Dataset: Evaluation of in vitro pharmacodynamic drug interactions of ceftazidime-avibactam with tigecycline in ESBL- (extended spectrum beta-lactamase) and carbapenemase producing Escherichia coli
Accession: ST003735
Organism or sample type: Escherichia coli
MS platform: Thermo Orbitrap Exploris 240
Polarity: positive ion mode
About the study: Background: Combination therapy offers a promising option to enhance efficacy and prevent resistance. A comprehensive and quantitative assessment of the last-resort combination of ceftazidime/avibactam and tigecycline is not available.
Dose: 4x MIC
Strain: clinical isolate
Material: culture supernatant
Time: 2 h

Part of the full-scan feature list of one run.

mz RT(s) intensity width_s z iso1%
215.1025 135 1.5e6 14 - -
219.0796 135 1.2e6 7 - -
171.0763 135 8.2e5 10 - -
395.2369 135 7.9e5 36 - -
347.1596 135 7.1e5 7 - -
303.1699 135 6.7e5 7 - -
515.3264 135 6.7e5 25 - -
271.1651 136 1.7e6 9 - -
203.1389 136 1.1e6 24 - -
594.3845 136 7.9e5 8 - -
74.0963 136 7.5e5 6 - -
72.0806 137 4.8e6 22 - -
482.2969 137 1.6e6 11 1 33
136.0616 137 1.4e6 6 - -
670.4572 137 1.1e6 16 - -
768.5216 137 9.1e5 8 1 42
106.0497 137 8.4e5 106 - -
280.1673 137 7.5e5 3 - -
780.5212 137 7.0e5 8 - -
509.3330 137 6.8e5 7 - -
289.1392 137 1.7e6 6 - -
251.1425 137 1.4e6 36 - -
135.0915 137 1.1e6 6 - -
333.2213 137 1.1e6 37 - -
539.3182 137 9.6e5 20 - -
132.0654 138 2.6e6 103 - -
514.3231 138 1.8e6 52 - -
410.1708 138 1.3e6 8 1 20
233.1747 138 9.7e5 25 - -
90.0548 139 3.5e6 46 - -
300.1551 139 2.5e6 14 1 15
377.1452 139 1.1e6 7 - -
259.1286 139 8.3e5 8 - -
231.1593 139 7.1e5 30 - -
362.2107 139 6.8e5 10 - -
99.0915 140 2.0e6 7 - -
337.2230 140 9.0e5 28 1 27
331.1498 140 6.5e5 7 - -
251.1385 140 6.1e5 30 - -
139.0501 141 3.7e6 8 1 6
449.2731 141 1.2e6 9 - -
429.2978 141 6.7e5 12 - -
546.3857 142 1.1e6 13 - -
378.2385 143 1.1e6 11 - -
677.4336 143 9.1e5 9 1 41
356.2652 143 8.5e5 11 - -
553.2287 143 7.8e5 10 - -
505.3017 144 6.7e6 13 1 26
277.1179 144 3.1e6 13 - -
754.5062 144 1.7e6 11 1 52
671.4693 144 1.3e6 9 - -
303.1912 144 8.7e5 10 - -
374.1708 144 7.8e5 13 - -
132.1017 145 7.1e6 5 - -
245.1772 145 4.3e6 5 - -
268.1037 145 1.6e6 8 - -
245.2396 145 1.1e6 6 1 23
87.0996 145 1.0e6 14 - -
153.1021 145 6.8e5 16 - -
99.0915 146 7.2e6 6 - -
306.1082 146 2.8e6 6 1 22
560.4012 146 2.7e6 23 - -
550.2865 146 2.3e6 6 1 39
288.0976 146 1.6e6 6 - -
521.2965 146 1.4e6 8 1 29
544.3335 146 1.3e6 24 - -
604.3335 146 9.1e5 9 - -
245.1965 147 2.0e6 18 - -
360.1946 147 1.5e6 9 - -
245.2370 147 1.4e6 9 1 19
426.3073 147 8.9e5 6 - -
525.3753 147 7.8e5 8 1 39
245.2012 147 6.2e5 19 - -
572.4011 148 4.2e6 10 1 31
376.2229 148 3.6e6 10 1 21
61.2969 148 1.3e6 20 - -
209.1284 148 1.1e6 17 - -
323.1388 148 1.0e6 7 - -
618.3487 148 7.5e5 8 - -
246.1829 149 4.7e6 18 1 7
199.1804 149 2.2e6 13 1 18
489.3642 149 2.0e6 9 1 33
358.2083 149 1.7e6 7 - -
576.3959 149 1.2e6 10 1 31
537.3752 149 1.2e6 6 1 35
562.3804 149 7.1e5 23 - -
100.0949 149 6.5e5 6 - -
657.3961 150 1.6e6 17 1 55
120.0806 150 1.5e6 20 - -
305.1493 150 1.5e6 9 - -
641.4223 150 8.8e5 22 - -
559.3889 150 7.2e5 15 - -
505.2288 150 7.0e5 19 - -
397.2443 150 6.0e5 11 - -
360.1953 150 1.9e6 3 - -
461.2731 150 1.8e6 13 - -
231.1627 150 1.6e6 21 - -
228.4174 150 1.0e6 10 - -
561.4045 150 9.4e5 17 - -
590.3543 150 8.0e5 16 - -
